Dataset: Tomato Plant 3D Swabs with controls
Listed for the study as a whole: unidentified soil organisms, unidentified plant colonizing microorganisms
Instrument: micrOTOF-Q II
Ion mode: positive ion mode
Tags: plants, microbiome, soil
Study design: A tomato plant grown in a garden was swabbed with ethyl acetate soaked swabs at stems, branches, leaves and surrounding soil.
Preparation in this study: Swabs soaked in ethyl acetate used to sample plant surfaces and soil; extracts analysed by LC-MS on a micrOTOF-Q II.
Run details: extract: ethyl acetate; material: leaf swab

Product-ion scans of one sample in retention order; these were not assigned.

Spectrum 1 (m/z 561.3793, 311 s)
(150.1250,129), (165.1614,89), (305.1448,105), (403.2001,143), (448.2603,228), (451.2307,166), (459.2706,91), (503.3278,91), (559.3895,277), (561.3762,1000)

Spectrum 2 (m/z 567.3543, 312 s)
(150.1288,283), (277.1756,193), (279.1939,134), (364.2740,63), (373.2635,63), (452.2366,90), (563.3613,91), (564.3660,144), (565.4124,250), (567.3546,1000)

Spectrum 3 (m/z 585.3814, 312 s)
(261.1351,15), (277.1792,13), (343.1550,17), (401.1917,19), (402.1905,12), (415.1744,32), (582.3636,14), (582.6781,13), (583.3617,1000), (585.3746,305)

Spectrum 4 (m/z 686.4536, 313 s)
(150.1233,106), (151.1283,64), (333.1867,67), (361.2260,74), (385.2303,67), (433.2126,65), (642.4054,60), (683.4708,195), (684.4552,170), (686.4514,1000)

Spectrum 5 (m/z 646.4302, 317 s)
(262.1990,271), (280.2140,262), (319.2523,166), (414.3430,333), (474.3788,539), (526.4952,245), (534.4152,225), (586.5301,1000), (587.5366,364), (644.5529,208)

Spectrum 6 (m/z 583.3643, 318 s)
(150.1586,739), (277.2454,521), (401.2879,677), (415.2618,1000), (416.2508,417), (474.3799,511), (522.4701,406), (579.5335,615), (580.5360,781), (581.5257,812)

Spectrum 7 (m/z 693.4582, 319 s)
(150.1573,151), (410.3122,117), (478.4293,98), (503.4652,111), (505.4469,111), (551.5023,104), (658.5587,115), (689.6253,138), (690.6039,226), (691.6120,1000)

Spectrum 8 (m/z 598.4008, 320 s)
(150.1664,766), (307.2514,1000), (345.2667,766), (357.2714,545), (531.4951,480), (533.4957,442), (537.4905,493), (595.5159,506), (596.4906,805), (596.7269,442)

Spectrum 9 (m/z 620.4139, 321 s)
(150.1584,1000), (151.1620,120), (337.2277,50), (361.2730,67), (421.3958,50), (473.4111,63), (537.4598,56), (601.6393,54), (617.5623,287), (618.5580,188)

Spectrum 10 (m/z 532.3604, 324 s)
(249.1648,250), (277.2037,179), (361.2664,267), (467.4648,283), (491.4482,466), (492.4508,308), (495.3998,1000), (499.4685,196), (529.4686,288), (530.4885,346)

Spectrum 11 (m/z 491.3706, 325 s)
(167.1045,142), (233.1619,1000), (235.1792,192), (272.2568,172), (375.3110,201), (376.3109,137), (487.4605,311), (488.4561,772), (488.9301,135), (489.4573,738)

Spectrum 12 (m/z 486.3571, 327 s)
(233.1180,15), (262.1043,46), (374.2277,361), (375.2303,67), (377.1833,15), (445.3263,127), (446.3259,32), (483.3748,180), (484.3795,74), (486.3526,1000)

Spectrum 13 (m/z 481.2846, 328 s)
(195.1355,84), (292.1161,49), (367.2335,52), (404.2330,52), (415.2685,44), (445.3184,55), (477.3412,118), (478.3423,110), (479.3628,1000), (481.2841,916)

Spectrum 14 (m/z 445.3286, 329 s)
(277.1364,17), (316.2629,17), (346.2455,32), (388.2635,35), (391.3015,20), (442.4296,51), (443.3231,38), (445.3275,1000)

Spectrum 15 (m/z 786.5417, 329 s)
(150.1269,17), (485.2863,6), (529.3118,6), (782.5673,9), (782.8695,14), (783.2117,7), (783.5343,33), (783.8758,6), (784.5217,19), (786.5356,1000)

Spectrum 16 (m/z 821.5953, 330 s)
(150.1292,79), (203.1736,61), (423.3198,67), (786.5359,167), (787.0227,110), (787.5316,96), (817.5664,79), (818.5680,132), (819.5441,252), (821.5884,1000)

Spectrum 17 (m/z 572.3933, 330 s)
(150.1280,269), (248.1273,104), (315.1578,456), (317.1757,286), (318.1699,160), (319.1752,101), (460.2602,162), (513.3640,162), (569.3923,164), (572.3915,1000)

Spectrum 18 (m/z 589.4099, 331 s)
(150.1268,96), (285.1335,62), (307.1901,76), (333.1706,86), (419.2319,64), (479.2561,295), (531.3595,82), (535.3233,74), (587.4097,91), (589.4050,1000)

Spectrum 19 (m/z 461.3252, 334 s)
(201.1275,342), (207.1842,763), (293.1914,711), (334.2680,461), (421.3736,395), (423.4067,434), (458.4015,763), (458.5396,434), (459.4238,1000)

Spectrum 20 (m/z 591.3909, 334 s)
(213.1199,320), (286.2396,145), (335.2538,127), (421.3396,208), (479.3572,565), (480.3570,223), (481.3653,324), (533.4871,1000), (534.4860,276), (589.5285,675)

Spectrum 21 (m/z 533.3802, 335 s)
(150.1590,361), (275.1852,281), (426.8809,168), (465.4440,226), (473.4614,500), (489.5163,168), (495.3767,230), (529.4954,168), (530.4924,248), (531.4828,1000)

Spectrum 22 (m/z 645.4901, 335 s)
(150.1604,301), (305.2279,255), (317.2281,379), (319.2495,582), (363.2862,366), (397.2886,281), (487.4589,281), (605.5879,255), (642.5576,654), (643.5838,1000)

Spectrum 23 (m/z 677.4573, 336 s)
(250.1983,230), (293.2334,273), (317.2455,215), (335.2784,267), (417.3146,382), (419.3116,273), (421.3309,500), (673.5914,293), (674.6153,836), (675.6055,1000)

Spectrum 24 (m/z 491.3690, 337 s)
(329.3051,159), (341.9643,210), (415.4098,359), (451.4418,333), (452.4542,195), (469.4629,246), (488.4394,185), (489.4609,1000)

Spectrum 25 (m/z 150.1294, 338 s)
(120.1275,30), (122.1465,18), (134.1481,172), (135.1573,1000), (136.1608,105), (137.1620,14)

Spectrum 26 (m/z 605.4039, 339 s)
(207.1442,146), (225.1628,416), (321.2546,147), (433.4203,537), (434.4250,115), (493.4664,607), (494.4666,144), (545.5884,1000), (546.5913,294), (602.6686,138)

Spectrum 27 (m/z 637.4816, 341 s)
(150.1938,66), (212.2035,89), (313.3033,1000), (314.3067,152), (315.3065,89), (323.3199,61), (397.4283,690), (398.4413,131), (634.6922,137), (635.6974,364)

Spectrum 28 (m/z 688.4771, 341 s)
(150.1859,351), (212.2035,530), (361.3757,685), (516.5315,446), (520.5676,274), (626.6857,431), (628.6957,506), (631.6625,449), (685.7646,327), (686.7313,1000)

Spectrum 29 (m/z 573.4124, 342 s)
(315.2796,74), (317.2968,1000), (318.3025,149), (319.3092,161), (320.3180,18), (569.6166,10), (571.6265,69)

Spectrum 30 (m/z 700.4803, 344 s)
(256.2381,356), (274.2512,313), (320.2785,586), (416.3696,439), (528.5397,736), (529.5420,356), (588.5845,559), (589.5903,289), (640.7081,1000), (641.7115,484)

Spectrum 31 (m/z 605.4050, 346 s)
(150.1864,1000), (225.1665,363), (319.3141,753), (321.2931,537), (347.3568,923), (493.4756,297), (545.5966,684), (563.5831,378), (602.6718,772), (603.6773,989)

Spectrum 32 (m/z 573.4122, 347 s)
(315.2734,40), (317.2963,86), (318.2911,34), (319.3126,1000), (320.3188,112), (415.4864,62), (416.4809,41), (570.9456,163), (571.2775,345), (571.6202,140)

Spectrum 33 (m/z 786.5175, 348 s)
(151.1965,436), (346.2947,830), (379.3755,460), (417.3921,436), (493.5334,418), (501.4731,430), (614.6033,515), (727.8027,660), (728.8042,442), (783.8510,1000)

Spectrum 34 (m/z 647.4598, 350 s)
(212.2076,102), (389.3810,167), (391.3989,402), (392.4002,206), (423.3690,216), (535.5374,307), (536.5390,151), (643.7510,102), (644.7354,116), (645.7328,1000)

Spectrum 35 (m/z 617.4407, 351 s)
(317.2958,104), (333.3025,704), (334.3149,179), (459.5319,348), (460.5338,154), (501.5785,116), (502.5206,273), (504.5209,126), (614.6911,359), (615.6871,1000)

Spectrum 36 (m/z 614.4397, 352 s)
(150.1895,732), (317.2978,909), (318.3074,252), (331.2809,338), (333.3023,843), (343.3269,268), (345.3432,490), (361.3399,273), (459.5364,1000), (612.7311,384)

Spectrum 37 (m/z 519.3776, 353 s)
(233.2115,379), (235.2277,1000), (236.2358,197), (407.4075,202), (408.4256,131), (477.4906,123), (478.5466,117), (479.5564,182), (516.5964,262), (517.5948,872)

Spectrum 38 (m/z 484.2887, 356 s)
(244.0496,276), (316.0635,510), (441.2550,490), (481.3320,1000), (482.3428,378)

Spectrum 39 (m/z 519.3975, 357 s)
(235.0997,1000), (236.1116,88), (407.1883,94), (408.2101,66), (477.2517,94), (478.3143,66), (481.2956,68), (515.2949,71), (516.3032,243), (517.3184,377)

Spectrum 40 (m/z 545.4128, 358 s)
(235.1026,252), (259.0987,519), (261.1157,729), (262.1191,211), (367.3183,147), (436.9008,143), (477.3172,180), (542.3203,289), (542.4745,165), (543.3353,1000)

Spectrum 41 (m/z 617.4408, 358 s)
(301.1316,406), (307.1491,473), (319.1456,547), (321.1316,493), (335.1509,500), (359.1776,432), (375.2278,365), (507.2577,439), (614.3763,561), (615.3651,1000)

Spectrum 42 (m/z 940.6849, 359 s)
(374.1130,485), (544.2150,755), (613.3325,511), (629.3138,675), (656.3280,810), (657.3221,439), (768.4392,857), (769.4508,494), (880.5630,1000), (881.5549,671)

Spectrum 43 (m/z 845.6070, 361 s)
(233.0108,400), (260.9881,559), (278.9955,983), (296.9998,628), (561.1536,565), (673.2440,633), (733.2421,410), (785.3253,1000), (786.3266,394), (843.3093,627)

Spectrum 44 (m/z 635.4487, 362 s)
(335.0695,106), (353.1059,96), (409.0561,102), (521.1321,588), (522.1382,163), (523.1487,283), (524.1540,181), (632.2458,149), (632.7223,110), (633.2323,1000)

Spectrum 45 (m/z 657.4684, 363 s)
(319.0895,25), (375.0852,63), (401.0959,1000), (402.0994,216), (403.1099,106), (404.1093,25), (477.1599,23), (589.8615,23), (653.2733,23), (655.2341,83)

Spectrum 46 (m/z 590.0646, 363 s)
(317.0701,283), (319.0861,593), (443.1992,848), (487.8248,331), (525.2060,207), (584.7605,262), (585.1746,331), (586.2953,297), (587.2368,1000), (588.2379,890)

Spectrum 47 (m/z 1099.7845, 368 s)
(263.1107,24), (313.0744,983), (314.0786,135), (315.0732,58), (553.1991,1000), (554.2038,287), (555.2072,89), (556.2040,16), (569.1902,100), (570.1914,33)

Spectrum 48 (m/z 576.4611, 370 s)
(180.0388,287), (287.0757,273), (289.0487,307), (291.0875,567), (292.1008,220), (345.0943,473), (533.1694,253), (572.1863,253), (573.2219,1000), (574.2092,373)

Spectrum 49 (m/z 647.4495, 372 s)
(333.1272,332), (389.1769,418), (423.1389,207), (425.1521,156), (477.2494,305), (535.2484,863), (536.2505,306), (537.2584,455), (589.3635,432), (645.3806,1000)

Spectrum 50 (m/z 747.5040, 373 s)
(251.0591,1000), (269.0630,550), (515.2700,253), (572.3122,312), (575.2720,544), (635.2847,329), (687.3853,897), (688.3984,408), (744.4340,642), (745.4393,678)

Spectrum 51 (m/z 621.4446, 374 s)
(263.1522,107), (313.1398,878), (314.1522,147), (319.1475,109), (341.1194,159), (367.1767,197), (368.1691,137), (553.3036,398), (554.3205,162), (619.3781,1000)

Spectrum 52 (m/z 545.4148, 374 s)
(150.1072,72), (233.0870,1000), (234.0900,112), (235.0963,80), (261.1077,107), (263.1246,99), (431.2042,36), (487.2903,32), (505.2681,67), (543.3279,242)

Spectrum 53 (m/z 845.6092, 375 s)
(150.1065,284), (233.0503,176), (279.0524,1000), (297.0567,694), (417.2468,179), (561.2684,261), (673.3699,355), (785.4780,396), (842.4644,414), (843.4785,368)

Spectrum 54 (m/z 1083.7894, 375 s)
(150.1130,141), (261.1157,129), (313.1370,1000), (333.1632,76), (351.1676,89), (419.1742,80), (553.3160,818), (554.3173,247), (561.3323,74), (1013.5012,99)

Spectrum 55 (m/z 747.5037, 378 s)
(205.1703,169), (251.1946,548), (460.4493,250), (572.6194,183), (632.6675,203), (684.7902,226), (685.7940,188), (687.7549,225), (744.8384,1000), (745.8408,800)

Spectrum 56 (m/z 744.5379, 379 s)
(150.1895,278), (212.2067,468), (251.1917,1000), (460.4573,361), (485.4822,316), (572.6262,365), (633.6737,292), (684.7904,491), (687.7532,295), (742.8182,366)

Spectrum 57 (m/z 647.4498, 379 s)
(150.1882,146), (333.2994,284), (361.3600,91), (389.3918,194), (395.4203,63), (475.5138,73), (535.5317,80), (587.6736,88), (588.6664,100), (645.7305,1000)

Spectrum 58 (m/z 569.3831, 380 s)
(227.0455,246), (261.2475,310), (287.2783,254), (311.3245,745), (312.3240,190), (313.3095,1000), (314.3122,259), (327.3305,685), (328.3355,194), (567.6423,802)

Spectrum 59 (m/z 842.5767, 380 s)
(254.2537,359), (297.2217,382), (300.2819,739), (346.3057,1000), (498.4829,496), (610.6517,690), (670.7028,566), (730.7449,338), (782.8686,709), (783.8761,575)

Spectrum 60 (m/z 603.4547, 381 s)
(301.2973,44), (303.2792,54), (317.3005,262), (318.2986,41), (319.3158,1000), (320.3211,141), (321.3319,40), (389.4019,48), (563.6316,90), (601.6885,161)
